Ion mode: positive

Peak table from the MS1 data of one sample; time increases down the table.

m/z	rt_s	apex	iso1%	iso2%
143.963	566	1.4e1	-	-
102.095	566	7.1e0	-	-
139.991	566	2.6e1	-	-
415.224	567	2.2e1	-	-
223.993	567	6.1e0	-	-
146.990	567	4.1e0	-	-
370.838	567	3.0e0	-	-
148.985	567	3.0e0	-	-
112.519	568	1.4e1	-	-
111.525	568	1.2e1	-	-
165.986	568	5.4e0	-	-
147.968	568	3.0e0	-	-
110.022	568	2.4e1	-	-
109.521	568	3.0e0	-	-
101.504	569	4.1e0	-	-
102.016	569	9.1e0	-	-
102.130	569	3.0e0	-	-
159.963	570	1.4e1	-	-
110.019	570	2.8e1	-	-
158.006	570	1.5e1	-	-
143.960	570	1.1e1	-	-
101.513	570	4.1e0	-	-
109.521	570	3.0e0	-	-
115.969	571	2.3e1	-	-
137.999	571	3.0e0	-	-
178.984	571	4.1e0	-	-
141.960	572	3.8e1	-	-
111.986	572	2.4e1	-	-
117.960	572	6.3e0	-	-
241.889	573	1.6e1	-	-
143.965	573	1.4e1	-	-
125.979	573	6.1e0	-	-
110.523	573	6.1e0	-	-
117.941	574	8.5e0	-	-
145.925	574	7.1e0	-	-
213.889	574	4.1e0	-	-
131.978	574	3.0e0	-	-
126.962	575	4.1e0	-	-
111.521	576	1.4e1	-	-
137.985	576	4.1e0	-	-
117.964	577	1.1e1	-	-
139.991	578	2.5e1	-	-
102.130	578	4.1e0	-	-
113.020	579	1.2e1	-	-
115.969	580	2.5e1	-	-
101.018	580	3.0e0	-	-
139.992	580	2.6e1	-	-
100.511	580	1.9e1	-	-
184.986	581	1.6e1	-	-
158.003	581	1.3e1	-	-
112.963	581	1.2e1	-	-
274.867	581	5.1e0	-	-
418.239	582	3.8e0	-	-
184.989	583	1.2e1	-	-
101.068	583	6.1e0	-	-
236.949	583	5.1e0	-	-
287.886	583	2.0e0	-	-
130.009	584	1.1e1	-	-
117.966	584	7.1e0	-	-
112.519	585	1.1e1	-	-
102.014	585	6.1e0	-	-
254.921	585	3.0e0	-	-
111.986	585	1.6e1	-	-
102.039	586	6.1e0	-	-
153.994	586	5.1e0	-	-
183.084	587	1.2e1	-	-
165.984	587	7.5e0	-	-
110.967	588	3.0e0	-	-
142.971	588	5.7e0	-	-
100.008	589	4.1e0	-	-
110.519	589	6.1e0	-	-
159.973	590	1.6e1	-	-
156.970	590	1.5e1	-	-
100.511	591	2.2e1	-	-
101.009	591	4.1e0	-	-
111.983	592	2.1e1	-	-
159.968	592	1.3e1	-	-
243.889	592	8.1e0	-	-
117.966	593	1.0e1	-	-
183.089	593	8.9e0	-	-
101.511	593	4.1e0	-	-
143.967	593	1.9e1	-	-
537.702	593	2.0e0	-	-
110.020	594	3.1e1	-	-
102.126	594	6.1e0	-	-
154.986	595	1.3e1	-	-
502.288	595	1.1e1	-	-
258.886	596	1.2e1	-	-
111.116	596	3.0e0	-	-
115.966	596	2.2e1	-	-
171.991	596	8.1e0	-	-
638.683	596	2.0e0	-	-
184.986	597	1.5e1	-	-
446.251	598	1.6e1	-	-
135.081	598	3.0e0	-	-
102.091	598	5.1e0	-	-
101.514	598	4.1e0	-	-
179.070	599	3.0e0	-	-
129.951	599	5.0e0	-	-
201.013	599	4.1e0	-	-
